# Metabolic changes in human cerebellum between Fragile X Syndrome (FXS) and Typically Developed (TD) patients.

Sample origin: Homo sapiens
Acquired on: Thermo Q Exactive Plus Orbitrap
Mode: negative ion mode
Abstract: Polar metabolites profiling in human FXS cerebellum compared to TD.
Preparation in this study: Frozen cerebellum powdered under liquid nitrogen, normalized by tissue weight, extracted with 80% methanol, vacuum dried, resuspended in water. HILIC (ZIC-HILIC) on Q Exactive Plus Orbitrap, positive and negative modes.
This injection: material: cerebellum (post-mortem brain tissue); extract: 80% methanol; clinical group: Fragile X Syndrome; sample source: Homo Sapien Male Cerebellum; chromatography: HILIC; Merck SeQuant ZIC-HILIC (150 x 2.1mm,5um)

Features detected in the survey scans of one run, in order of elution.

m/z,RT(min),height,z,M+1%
554.972,8.29,3.9e4,1,22
83.024,8.31,2.2e5,-,-
190.035,8.31,1.9e5,-,-
662.103,8.31,1.7e5,1,31
129.055,8.31,1.6e5,-,-
359.043,8.31,1.4e5,-,-
371.083,8.31,1.4e5,1,18
111.008,8.31,1.2e5,-,-
251.018,8.31,1.0e5,-,-
92.024,8.31,9.0e4,-,-
86.023,8.31,8.1e4,-,-
167.996,8.31,8.1e4,-,-
624.067,8.31,7.6e4,1,14
431.952,8.31,7.2e4,-,-
82.028,8.31,6.9e4,-,-
276.948,8.31,6.9e4,-,-
189.003,8.31,6.7e4,-,-
97.039,8.31,6.5e4,-,-
253.002,8.31,5.5e4,-,-
95.024,8.31,5.3e4,-,-
325.996,8.31,4.7e4,-,-
343.082,8.31,4.5e4,-,-
501.217,8.31,3.8e4,1,20
183.967,8.31,3.8e4,-,-
253.031,8.31,3.8e4,1,17
109.076,8.31,3.5e4,-,-
358.046,8.31,3.4e4,-,-
487.201,8.31,3.4e4,-,-
242.151,8.31,3.3e4,-,-
537.008,8.31,3.2e4,-,-
475.938,8.31,3.0e4,-,-
472.938,8.31,2.8e4,-,-
168.102,8.31,2.8e4,-,-
396.019,8.31,2.6e4,-,-
379.069,8.31,2.4e4,-,-
477.938,8.31,2.4e4,-,-
310.024,8.31,2.4e4,-,-
499.052,8.31,1.8e5,1,14
578.949,8.31,3.8e4,-,-
394.099,8.31,3.4e4,-,-
646.049,8.31,3.3e4,-,-
543.017,8.31,3.2e4,-,-
476.936,8.31,3.0e4,-,-
374.037,8.31,2.3e4,-,-
99.007,8.33,1.1e5,-,-
125.003,8.33,1.0e5,-,-
521.034,8.33,9.4e4,-,-
365.036,8.33,7.9e4,1,9
478.937,8.33,5.5e4,-,-
83.013,8.33,5.5e4,-,-
250.026,8.33,5.2e4,-,-
97.028,8.33,4.1e4,-,-
270.157,8.33,3.6e4,-,-
541.058,8.33,3.1e4,-,-
93.000,8.33,2.5e4,-,-
367.052,8.34,1.0e5,1,20
576.954,8.34,6.0e4,-,-
91.021,8.36,2.1e5,-,-
87.044,8.36,1.6e5,-,-
238.020,8.36,1.6e5,-,-
175.037,8.36,7.2e4,-,-
71.012,8.36,7.0e4,-,-
322.022,8.36,6.3e4,-,-
102.018,8.36,6.1e4,-,-
188.103,8.36,3.8e4,-,-
143.034,8.36,3.2e4,-,-
385.063,8.36,3.1e4,-,-
107.049,8.36,2.6e4,-,-
430.954,8.36,7.5e4,-,-
290.945,8.38,2.0e5,1,9
236.005,8.38,1.6e5,-,-
286.978,8.38,1.2e5,-,-
225.061,8.38,8.8e4,-,-
418.001,8.38,4.7e4,-,-
123.992,8.38,3.5e4,-,-
241.917,8.38,3.2e4,-,-
206.163,8.38,3.2e4,-,-
172.142,8.38,2.6e4,-,-
304.932,8.38,2.6e4,-,-
171.946,8.38,2.3e4,-,-
272.008,8.38,2.3e4,-,-
577.953,8.38,2.2e4,-,-
133.991,8.40,1.8e5,-,-
291.953,8.40,1.4e5,-,-
309.109,8.40,8.4e4,-,-
99.044,8.40,7.4e4,-,-
205.922,8.40,7.4e4,-,-
113.034,8.40,6.3e4,-,-
273.000,8.40,5.1e4,-,-
285.073,8.40,4.6e4,1,26
173.117,8.40,3.6e4,-,-
119.975,8.40,3.5e4,-,-
335.943,8.41,4.1e4,-,-
317.992,8.41,3.6e4,-,-
466.124,8.43,2.2e5,1,16
335.095,8.43,8.9e4,-,-
76.969,8.43,7.8e4,-,-
272.935,8.43,6.5e4,-,-
204.976,8.43,6.2e4,-,-
95.979,8.43,4.8e4,-,-
